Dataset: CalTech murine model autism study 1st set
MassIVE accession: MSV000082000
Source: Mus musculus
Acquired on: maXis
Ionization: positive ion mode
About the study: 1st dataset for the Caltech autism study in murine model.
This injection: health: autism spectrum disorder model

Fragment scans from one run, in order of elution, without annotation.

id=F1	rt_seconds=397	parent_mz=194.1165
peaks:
91.0779; 13 | 111.9779; 10 | 122.1071; 7 | 135.0437; 44 | 136.0505; 8
137.0956; 13 | 146.9972; 10 | 148.0070; 7 | 149.0148; 12 | 149.1340; 12
152.9430; 35 | 153.9810; 9 | 171.0187; 12 | 173.9925; 14 | 178.2128; 12
191.0101; 10 | 194.1192; 100
//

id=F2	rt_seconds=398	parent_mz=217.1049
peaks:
80.9483; 8 | 82.9438; 6 | 98.9760; 20 | 126.0354; 10 | 128.9874; 7
132.9602; 7 | 135.0050; 7 | 152.9722; 12 | 154.9664; 6 | 167.0170; 4
172.9501; 5 | 173.9815; 7 | 174.9511; 16 | 175.0115; 8 | 175.9950; 6
178.9993; 5 | 181.0289; 11 | 185.1515; 8 | 191.9737; 6 | 192.9346; 9
193.0032; 7 | 193.0242; 9 | 195.0208; 7 | 195.1040; 6 | 217.1080; 100
//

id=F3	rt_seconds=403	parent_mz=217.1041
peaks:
88.0396; 11 | 133.0477; 12 | 134.8823; 8 | 134.9667; 7 | 140.0020; 5
142.9516; 7 | 153.0253; 9 | 159.0093; 7 | 163.9879; 10 | 166.0109; 11
169.9898; 11 | 170.9892; 9 | 171.9510; 6 | 173.0205; 7 | 174.9531; 6
174.9869; 17 | 175.0191; 7 | 175.9908; 9 | 189.0254; 7 | 190.0114; 8
193.9958; 6 | 194.9806; 6 | 217.1066; 100
//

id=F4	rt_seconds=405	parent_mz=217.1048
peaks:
90.0603; 12 | 115.9634; 8 | 116.9809; 19 | 131.0015; 9 | 134.9705; 9
152.9726; 7 | 158.9051; 8 | 163.1541; 14 | 163.9843; 8 | 168.1712; 15
170.9865; 10 | 174.9376; 8 | 181.0188; 12 | 193.0120; 15 | 217.1053; 100
//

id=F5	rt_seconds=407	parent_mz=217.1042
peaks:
132.9579; 6 | 133.9263; 7 | 134.8947; 11 | 141.0031; 11 | 145.1009; 8
146.9971; 12 | 153.9414; 6 | 159.0809; 6 | 165.0118; 19 | 169.9822; 5
170.0854; 9 | 172.1066; 9 | 176.0214; 10 | 176.9745; 7 | 191.0406; 9
194.0568; 15 | 201.1583; 8 | 212.9915; 13 | 217.1039; 100
//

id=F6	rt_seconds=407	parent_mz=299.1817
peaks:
107.0307; 11 | 121.1017; 14 | 133.1304; 14 | 152.9729; 11 | 160.8899; 8
165.1192; 12 | 170.9671; 10 | 204.0841; 7 | 215.1818; 15 | 216.1256; 13
225.9738; 6 | 236.9571; 10 | 239.0036; 18 | 240.1428; 12 | 241.0609; 5
248.1237; 17 | 248.8743; 15 | 255.0860; 11 | 256.1407; 9 | 256.9940; 14
269.0756; 16 | 277.1041; 12 | 279.0827; 10 | 283.1773; 9 | 299.1860; 100
//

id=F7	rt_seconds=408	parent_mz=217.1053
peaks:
98.9779; 13 | 100.9914; 5 | 132.9678; 8 | 134.9957; 6 | 141.0100; 6
157.0959; 7 | 175.0213; 7 | 179.0121; 11 | 194.9720; 9 | 212.9964; 8
217.1059; 100
//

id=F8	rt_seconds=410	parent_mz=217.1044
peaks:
98.9742; 19 | 126.0936; 8 | 131.0010; 6 | 133.9297; 11 | 136.9568; 8
140.0026; 5 | 140.9901; 7 | 153.9332; 6 | 155.9762; 6 | 167.9856; 7
169.1054; 5 | 174.9879; 8 | 175.0135; 8 | 177.0094; 7 | 177.9625; 7
177.9779; 8 | 179.0029; 5 | 187.0859; 10 | 191.8153; 6 | 192.0148; 6
193.0078; 5 | 195.0547; 7 | 198.8977; 5 | 214.1429; 8 | 215.0748; 5
217.1055; 100
//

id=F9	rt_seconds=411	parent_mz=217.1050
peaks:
74.9400; 10 | 128.9823; 7 | 131.0007; 13 | 132.9627; 13 | 140.0045; 13
148.0996; 8 | 152.9756; 9 | 155.9985; 14 | 156.9301; 5 | 165.0075; 11
170.9828; 13 | 173.0452; 10 | 175.1673; 4 | 175.8427; 6 | 176.0206; 9
177.0024; 9 | 192.9731; 24 | 194.9765; 8 | 195.0182; 12 | 205.0394; 13
210.9744; 12 | 217.1040; 100
//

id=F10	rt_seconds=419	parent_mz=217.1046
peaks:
97.9934; 10 | 148.9952; 9 | 158.1922; 5 | 158.9940; 7 | 173.9847; 7
175.0271; 9 | 181.1154; 7 | 188.0670; 12 | 198.1493; 8 | 201.1113; 6
207.0670; 13 | 217.1084; 100
//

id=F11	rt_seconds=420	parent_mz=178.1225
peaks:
97.9908; 7 | 98.9789; 9 | 117.9873; 12 | 118.9801; 6 | 119.0488; 15
128.0591; 7 | 131.0023; 13 | 133.0986; 6 | 143.0012; 6 | 154.9358; 7
175.1072; 5 | 178.1243; 100
//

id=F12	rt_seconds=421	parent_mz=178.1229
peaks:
110.9808; 10 | 116.9850; 6 | 119.0509; 30 | 119.9910; 9 | 131.0002; 10
131.9996; 10 | 153.0265; 9 | 165.0059; 12 | 169.9882; 6 | 172.9496; 8
178.1238; 100
//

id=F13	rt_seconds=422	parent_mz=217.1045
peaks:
87.0604; 6 | 98.9762; 19 | 130.9901; 8 | 135.9258; 6 | 140.0005; 4
141.0014; 5 | 151.9389; 3 | 158.0120; 6 | 159.0053; 6 | 159.0840; 12
163.1519; 7 | 172.0250; 5 | 173.9884; 7 | 176.1019; 5 | 176.9746; 6
181.1289; 6 | 182.0294; 7 | 184.9710; 4 | 187.1039; 6 | 192.8322; 5
193.0149; 7 | 200.0327; 5 | 209.9792; 6 | 215.0961; 6 | 217.1052; 100
//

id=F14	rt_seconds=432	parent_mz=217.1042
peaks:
91.0516; 9 | 100.9894; 11 | 105.0360; 10 | 116.9835; 6 | 121.0689; 9
132.8918; 9 | 133.9390; 8 | 133.9631; 9 | 133.9757; 8 | 134.9673; 9
146.9972; 9 | 153.9385; 9 | 155.9726; 4 | 158.0138; 21 | 165.0770; 9
175.0265; 7 | 176.9755; 8 | 178.0551; 8 | 182.0164; 10 | 193.0441; 7
197.9622; 8 | 217.1037; 100
//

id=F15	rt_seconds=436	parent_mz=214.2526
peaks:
116.9314; 12 | 128.9855; 10 | 130.9312; 9 | 131.0758; 9 | 132.8875; 12
132.9518; 22 | 143.9953; 8 | 148.9722; 14 | 167.0156; 10 | 172.0178; 9
172.9687; 7 | 173.9573; 14 | 192.0112; 11 | 204.0160; 9 | 209.9739; 10
214.2542; 100
//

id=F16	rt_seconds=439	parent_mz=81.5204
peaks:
76.5151; 17 | 79.0188; 100
//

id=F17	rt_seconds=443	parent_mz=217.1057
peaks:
89.9506; 4 | 98.9846; 6 | 133.9352; 18 | 134.9854; 7 | 136.9652; 6
137.9670; 5 | 142.0085; 2 | 142.9516; 6 | 150.0612; 4 | 152.9704; 7
154.0891; 5 | 158.0098; 5 | 172.9427; 4 | 176.0290; 4 | 176.0715; 4
176.9525; 4 | 177.0048; 13 | 179.0137; 7 | 183.0155; 5 | 184.1429; 8
185.0034; 6 | 188.1189; 3 | 194.9519; 6 | 194.9876; 10 | 197.0161; 5
198.9783; 4 | 199.0437; 6 | 217.1066; 100
//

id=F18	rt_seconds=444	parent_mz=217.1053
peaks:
115.9990; 7 | 132.9574; 13 | 133.0725; 8 | 133.9241; 9 | 133.9745; 7
139.9984; 10 | 140.9984; 14 | 142.1193; 7 | 151.9381; 16 | 152.9695; 7
153.0015; 6 | 161.0127; 8 | 174.8920; 5 | 174.9524; 6 | 176.9480; 5
176.9716; 7 | 176.9879; 11 | 177.0067; 7 | 187.0045; 6 | 193.0234; 6
194.9600; 5 | 197.0582; 8 | 199.0782; 6 | 200.0226; 6 | 206.0178; 8
207.1348; 8 | 212.9999; 9 | 217.1034; 100
//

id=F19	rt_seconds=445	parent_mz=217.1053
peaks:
98.9766; 18 | 129.0656; 11 | 131.0485; 5 | 133.9250; 10 | 140.8908; 6
150.0181; 13 | 151.1079; 8 | 158.0170; 18 | 168.0488; 8 | 173.1260; 8
174.9601; 16 | 176.9570; 8 | 177.0048; 8 | 184.0153; 9 | 191.9754; 9
201.0915; 7 | 217.1037; 100
//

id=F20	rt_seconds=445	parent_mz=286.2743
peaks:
99.9850; 9 | 113.0613; 10 | 117.0700; 12 | 120.0861; 9 | 129.0670; 10
131.0829; 9 | 144.9892; 14 | 146.9612; 7 | 176.0372; 23 | 179.8626; 13
193.9860; 9 | 202.8405; 11 | 221.0087; 17 | 240.9761; 10 | 243.0539; 9
243.0853; 13 | 243.9814; 10 | 263.9123; 11 | 268.2582; 23 | 269.2729; 22
284.2894; 12 | 286.2756; 100
//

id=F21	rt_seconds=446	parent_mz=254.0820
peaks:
109.0658; 11 | 120.9340; 12 | 167.0529; 10 | 171.1119; 6 | 176.0063; 16
179.1077; 9 | 180.1476; 14 | 191.9711; 9 | 194.9521; 9 | 195.1306; 9
199.0359; 11 | 211.0613; 13 | 211.9770; 5 | 213.9570; 5 | 214.9373; 9
226.9209; 11 | 227.9403; 11 | 229.9957; 7 | 236.0689; 6 | 237.0778; 12
239.0533; 28 | 239.1127; 8 | 242.9948; 12 | 243.0867; 12 | 250.1632; 10
252.1004; 17 | 252.1791; 8 | 254.0821; 100
//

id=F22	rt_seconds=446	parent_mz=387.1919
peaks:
101.0589; 10 | 121.0623; 7 | 129.1019; 7 | 144.9959; 9 | 149.0643; 11
175.0155; 59 | 203.1038; 11 | 222.1265; 12 | 230.9459; 8 | 231.0752; 27
239.0033; 8 | 275.0679; 20 | 302.9875; 7 | 305.0356; 8 | 305.0698; 8
308.1199; 7 | 317.6743; 9 | 326.1610; 9 | 331.1296; 58 | 332.1413; 20
334.0480; 8 | 342.6501; 7 | 349.1593; 7 | 353.9132; 9 | 385.2276; 8
385.2926; 16 | 385.3531; 10 | 387.1936; 100
//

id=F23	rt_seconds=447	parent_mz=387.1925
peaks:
80.9483; 9 | 145.0192; 12 | 146.1084; 9 | 153.0943; 12 | 174.9805; 9
175.0149; 28 | 175.9673; 8 | 191.0220; 14 | 193.1250; 12 | 224.9392; 10
226.2470; 9 | 228.0477; 12 | 231.0794; 24 | 234.9643; 15 | 275.0450; 10
283.0642; 11 | 299.9399; 12 | 326.8383; 10 | 327.0115; 10 | 331.1260; 100
333.1333; 10 | 359.8994; 10 | 366.0756; 10 | 372.0660; 9 | 385.1304; 14
385.2297; 11 | 385.2819; 12 | 387.1957; 83
//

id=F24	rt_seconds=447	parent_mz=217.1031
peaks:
98.9734; 19 | 115.9555; 11 | 135.9303; 8 | 149.0165; 11 | 157.9691; 7
158.0711; 11 | 177.0194; 6 | 181.9268; 7 | 184.1700; 10 | 184.9575; 6
194.0379; 7 | 217.1046; 100
//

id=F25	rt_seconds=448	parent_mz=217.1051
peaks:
97.9905; 6 | 105.0313; 7 | 116.9863; 6 | 117.9552; 7 | 128.9863; 16
133.9289; 9 | 134.0130; 6 | 135.9256; 7 | 140.0325; 10 | 151.9414; 6
174.2018; 10 | 176.0218; 7 | 178.0758; 5 | 191.0581; 5 | 194.9885; 8
200.0445; 11 | 207.0312; 7 | 207.1743; 9 | 210.0056; 8 | 210.9509; 13
211.9855; 6 | 217.1064; 100
//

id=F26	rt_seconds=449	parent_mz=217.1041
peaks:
98.9829; 5 | 122.0795; 6 | 133.9279; 10 | 133.9628; 13 | 135.9266; 9
151.9432; 9 | 151.9743; 6 | 153.9390; 6 | 156.1360; 10 | 156.9768; 6
158.0154; 5 | 162.9202; 7 | 174.9605; 6 | 174.9923; 8 | 175.9411; 5
176.9369; 6 | 177.0659; 7 | 179.0934; 7 | 192.9997; 6 | 194.9184; 5
204.0450; 7 | 207.0086; 8 | 210.8757; 7 | 217.1034; 100
//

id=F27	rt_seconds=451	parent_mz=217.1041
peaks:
98.9722; 5 | 111.1180; 8 | 115.9601; 7 | 128.9656; 4 | 134.9260; 6
136.1121; 7 | 140.0052; 10 | 142.0728; 6 | 151.9394; 6 | 155.9811; 11
158.1893; 4 | 159.9429; 5 | 163.1378; 7 | 176.1047; 12 | 177.0019; 7
177.9518; 4 | 193.9659; 5 | 194.9737; 10 | 204.0554; 6 | 217.1060; 100
//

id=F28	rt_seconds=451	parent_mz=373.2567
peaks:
111.0829; 11 | 119.0749; 8 | 135.0775; 8 | 166.9299; 17 | 176.9697; 8
188.9128; 13 | 191.9240; 8 | 193.0818; 10 | 203.9558; 7 | 225.0842; 7
225.9913; 7 | 234.8250; 7 | 259.9177; 7 | 280.9936; 9 | 281.0616; 12
286.9402; 8 | 290.9193; 13 | 325.2393; 7 | 327.6594; 9 | 330.9910; 19
333.0021; 9 | 334.9671; 9 | 341.2513; 12 | 353.0583; 8 | 358.2819; 9
371.1692; 10 | 371.2384; 10 | 373.2621; 100
//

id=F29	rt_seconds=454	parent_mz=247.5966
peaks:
107.0845; 14 | 110.9742; 12 | 120.0890; 4 | 134.9958; 4 | 135.0809; 49
136.0814; 7 | 140.9851; 14 | 149.0347; 7 | 151.0486; 6 | 156.0476; 14
158.9957; 9 | 160.0512; 8 | 166.9928; 7 | 169.0521; 31 | 172.0688; 5
177.0231; 8 | 178.0587; 29 | 181.0674; 7 | 185.0134; 4 | 209.0462; 12
214.0714; 8 | 221.0244; 5 | 227.0812; 40 | 228.2830; 6 | 233.0462; 4
236.0886; 100 | 245.0500; 6 | 245.0945; 96
//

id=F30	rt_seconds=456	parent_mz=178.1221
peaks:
91.0458; 13 | 98.9742; 5 | 119.0488; 14 | 146.9945; 10 | 155.9305; 9
163.0628; 11 | 178.1242; 100
//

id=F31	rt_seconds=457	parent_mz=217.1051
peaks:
92.9030; 8 | 105.0333; 7 | 133.9263; 18 | 134.8851; 8 | 149.0118; 9
150.9835; 4 | 156.8907; 7 | 157.0248; 10 | 161.0198; 8 | 191.2245; 5
192.9986; 12 | 194.9824; 26 | 213.0436; 8 | 217.1041; 100
//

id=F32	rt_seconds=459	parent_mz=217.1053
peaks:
98.9740; 9 | 121.9902; 9 | 130.9993; 8 | 134.9297; 9 | 134.9480; 8
135.9285; 14 | 136.1002; 11 | 140.9964; 8 | 147.0887; 10 | 150.9430; 7
151.9453; 8 | 158.0090; 9 | 161.1056; 9 | 174.9317; 8 | 174.9560; 10
175.9854; 15 | 176.9555; 11 | 178.0203; 8 | 184.0290; 13 | 185.0173; 8
192.0313; 11 | 192.9790; 16 | 193.9775; 11 | 194.0299; 11 | 200.0510; 12
204.1092; 12 | 211.0046; 11 | 217.1044; 100
//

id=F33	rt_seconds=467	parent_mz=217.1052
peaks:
80.9477; 6 | 95.0842; 8 | 128.9889; 8 | 130.9918; 17 | 132.8895; 8
151.9413; 8 | 152.9720; 10 | 157.9965; 4 | 170.9847; 7 | 175.9669; 8
176.9756; 12 | 179.0009; 8 | 186.0449; 8 | 193.9245; 8 | 195.1210; 7
196.1207; 7 | 198.0193; 10 | 211.0171; 8 | 215.0237; 6 | 217.1068; 100
//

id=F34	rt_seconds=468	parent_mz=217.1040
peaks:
105.0202; 10 | 116.9944; 5 | 120.0353; 5 | 133.9506; 4 | 150.9688; 5
152.9709; 6 | 159.0133; 5 | 160.9931; 15 | 173.9852; 4 | 174.8931; 5
174.9443; 4 | 175.9904; 6 | 179.0134; 11 | 195.0519; 12 | 198.0112; 6
198.1101; 3 | 204.0547; 10 | 210.9725; 4 | 215.0214; 21 | 215.1145; 8
217.1051; 100
//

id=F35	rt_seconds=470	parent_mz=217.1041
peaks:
105.0349; 8 | 116.9700; 4 | 132.9707; 9 | 133.9105; 10 | 133.9293; 14
134.9555; 8 | 152.9787; 6 | 153.9315; 5 | 160.9872; 7 | 174.9523; 7
195.0509; 8 | 195.9250; 10 | 198.0170; 7 | 204.0605; 9 | 212.9944; 8
217.1032; 100
//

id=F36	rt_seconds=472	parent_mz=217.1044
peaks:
105.0321; 13 | 107.9702; 15 | 126.9987; 14 | 127.9637; 11 | 130.9935; 7
133.9353; 17 | 133.9743; 9 | 135.9235; 8 | 156.8936; 21 | 158.0040; 8
167.9756; 9 | 174.9889; 9 | 175.9867; 17 | 176.9485; 5 | 176.9735; 11
191.9680; 9 | 192.9082; 11 | 193.9166; 10 | 205.0054; 9 | 217.1037; 100
//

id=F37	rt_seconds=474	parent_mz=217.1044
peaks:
80.9469; 6 | 133.9307; 22 | 134.9626; 5 | 140.0025; 7 | 152.9828; 3
153.9378; 3 | 156.8906; 5 | 160.9931; 5 | 167.0265; 4 | 170.0107; 6
173.0805; 4 | 173.9541; 3 | 174.9029; 4 | 174.9498; 5 | 174.9914; 4
176.9497; 2 | 176.9849; 5 | 181.9678; 7 | 182.0709; 4 | 192.9605; 2
192.9949; 3 | 193.0218; 4 | 197.9148; 4 | 205.0073; 5 | 210.9917; 7
213.9995; 5 | 217.1044; 100
//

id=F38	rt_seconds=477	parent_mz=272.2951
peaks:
135.0790; 5 | 139.0323; 23 | 159.0036; 7 | 188.8738; 6 | 190.0956; 5
211.9885; 13 | 214.8817; 6 | 228.9969; 7 | 230.2164; 8 | 236.1422; 8
248.0131; 10 | 248.1564; 18 | 255.0480; 8 | 255.2390; 9 | 267.7738; 10
272.2967; 100
//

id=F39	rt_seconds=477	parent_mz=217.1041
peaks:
85.0972; 9 | 91.0564; 7 | 98.9775; 5 | 132.9933; 9 | 133.9317; 25
138.0902; 10 | 142.9550; 8 | 144.9966; 12 | 148.9382; 8 | 151.9262; 6
151.9418; 8 | 151.9779; 10 | 157.0322; 8 | 173.0966; 10 | 174.8998; 9
174.9579; 20 | 175.0309; 8 | 176.9683; 9 | 181.0450; 8 | 188.0010; 6
191.9303; 6 | 194.1075; 11 | 194.9838; 16 | 195.0309; 17 | 199.1250; 7
200.0326; 14 | 210.9220; 7 | 217.1038; 100
//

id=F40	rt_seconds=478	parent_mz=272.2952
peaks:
118.9952; 7 | 137.9834; 5 | 139.0767; 6 | 143.0065; 15 | 152.9989; 10
153.8622; 5 | 156.0459; 8 | 160.8873; 9 | 175.8192; 10 | 177.0241; 11
179.1486; 8 | 205.0033; 5 | 213.1373; 8 | 233.0042; 5 | 255.2367; 9
257.9150; 3 | 268.9889; 7 | 269.2459; 5 | 272.2924; 100
//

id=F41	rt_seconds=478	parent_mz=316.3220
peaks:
117.0758; 14 | 133.9229; 11 | 165.1155; 16 | 167.9723; 12 | 177.0130; 12
198.9387; 13 | 200.9788; 10 | 207.0271; 17 | 209.0283; 9 | 223.0342; 11
223.0644; 64 | 224.0771; 17 | 225.0608; 31 | 226.0468; 11 | 227.0216; 13
228.8959; 16 | 237.1438; 8 | 252.9242; 7 | 254.2487; 14 | 254.8663; 13
255.2237; 9 | 263.2391; 14 | 271.2078; 11 | 281.2397; 10 | 282.8930; 15
283.0340; 8 | 297.0563; 8 | 316.3237; 100
//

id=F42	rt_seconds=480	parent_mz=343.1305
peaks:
86.1020; 17 | 126.1267; 15 | 144.9160; 10 | 151.9769; 12 | 158.9285; 27
160.9544; 11 | 202.9503; 12 | 213.2408; 16 | 217.9321; 16 | 227.0280; 9
230.8737; 12 | 236.8813; 8 | 239.0239; 11 | 246.8827; 12 | 248.8844; 9
269.9705; 15 | 284.2918; 12 | 288.7974; 10 | 297.9413; 17 | 304.9025; 15
310.2831; 20 | 320.9389; 12 | 322.8521; 12 | 323.2068; 15 | 326.0460; 16
338.9913; 9 | 341.2632; 25 | 343.1326; 100
//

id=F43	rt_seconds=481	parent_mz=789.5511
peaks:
81.0692; 3 | 91.0393; 3 | 95.0841; 3 | 144.0744; 3 | 151.1463; 3
167.0807; 3 | 184.0736; 100 | 245.2258; 3 | 263.2423; 5 | 265.2611; 4
337.2711; 4 | 341.3078; 3 | 342.3020; 4 | 513.3559; 3 | 531.1627; 3
600.2263; 3 | 601.5172; 7 | 602.5161; 4 | 603.5364; 79 | 604.5381; 38
605.5430; 14 | 614.3256; 3 | 649.5217; 12 | 730.3369; 3 | 786.5093; 3
786.5914; 5 | 787.6064; 5 | 789.5423; 9
//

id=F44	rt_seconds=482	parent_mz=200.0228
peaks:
88.0740; 33 | 97.1021; 32 | 128.9901; 47 | 130.1224; 38 | 131.9950; 29
146.9990; 49 | 157.9739; 100 | 159.0054; 22 | 175.9655; 23 | 175.9879; 89
176.9915; 27 | 177.0052; 32 | 177.0921; 37 | 177.9651; 59 | 177.9823; 37
184.8839; 32 | 188.9879; 38 | 189.0109; 47
//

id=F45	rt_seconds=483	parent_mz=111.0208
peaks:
77.9998; 48 | 87.0040; 100 | 88.0038; 78 | 88.0229; 14 | 89.0034; 27
91.0084; 19 | 96.0100; 64 | 97.0113; 33 | 98.0059; 19 | 98.0292; 12
99.0150; 37 | 99.9584; 11 | 100.0084; 35 | 100.0833; 11 | 101.0187; 25
106.0163; 26 | 109.0159; 22 | 111.0220; 19
//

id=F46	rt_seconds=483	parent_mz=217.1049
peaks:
114.9441; 3 | 116.0011; 12 | 133.9313; 13 | 133.9737; 8 | 135.9270; 11
140.9994; 3 | 151.9362; 5 | 156.8896; 4 | 166.0091; 7 | 174.9536; 4
175.0278; 8 | 178.0398; 7 | 188.9197; 4 | 190.0034; 9 | 210.9237; 5
217.1055; 100
//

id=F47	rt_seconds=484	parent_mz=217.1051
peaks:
113.9636; 5 | 119.0522; 6 | 133.9284; 18 | 143.9565; 6 | 153.9366; 6
156.0415; 5 | 156.8884; 5 | 165.0052; 6 | 166.0480; 8 | 174.0486; 7
174.9694; 5 | 175.0949; 5 | 176.0861; 5 | 186.9818; 7 | 188.0981; 5
193.0064; 5 | 217.1083; 100
//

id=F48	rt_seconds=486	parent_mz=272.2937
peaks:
96.9352; 3 | 101.8829; 3 | 116.9673; 5 | 118.9131; 5 | 136.9336; 5
151.1106; 12 | 154.9387; 6 | 161.9593; 6 | 164.9702; 5 | 171.9993; 5
172.9509; 6 | 173.1357; 5 | 187.9854; 5 | 189.1416; 5 | 194.9801; 4
204.0959; 5 | 207.0610; 4 | 207.9888; 5 | 219.0157; 5 | 222.2485; 3
226.9881; 3 | 233.9808; 5 | 248.1641; 4 | 259.9350; 5 | 272.2935; 100
//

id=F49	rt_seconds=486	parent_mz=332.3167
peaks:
86.0596; 3 | 118.0892; 1 | 120.0896; 3 | 122.0773; 2 | 153.0669; 2
158.9265; 3 | 197.0200; 2 | 221.9267; 3 | 225.0208; 4 | 239.1205; 1
245.8918; 3 | 249.0775; 4 | 251.1198; 2 | 275.9016; 3 | 284.2954; 41
285.2972; 7 | 288.3069; 3 | 289.9146; 5 | 290.8839; 1 | 291.8909; 2
300.9283; 4 | 301.0880; 4 | 314.3210; 4 | 315.1998; 2 | 330.3079; 2
332.3188; 100
//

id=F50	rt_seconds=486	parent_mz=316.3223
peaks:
85.0984; 7 | 98.9752; 4 | 134.9998; 5 | 137.0806; 6 | 140.9218; 7
149.0616; 9 | 165.9747; 5 | 191.9924; 6 | 193.1543; 5 | 194.0921; 6
232.8628; 6 | 243.0540; 3 | 255.9784; 5 | 258.1168; 4 | 265.1480; 5
272.1390; 7 | 273.0020; 8 | 275.9905; 7 | 277.1448; 5 | 278.0710; 3
283.0859; 10 | 293.9338; 3 | 295.0316; 6 | 314.2592; 5 | 316.3202; 100
//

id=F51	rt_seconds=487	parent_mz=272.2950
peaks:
82.0740; 10 | 97.0021; 4 | 155.8811; 6 | 167.0028; 7 | 173.9921; 6
188.0952; 6 | 229.0017; 6 | 247.9744; 12 | 249.8650; 6 | 249.9240; 9
252.9650; 4 | 254.2837; 6 | 254.9601; 4 | 272.2948; 100
//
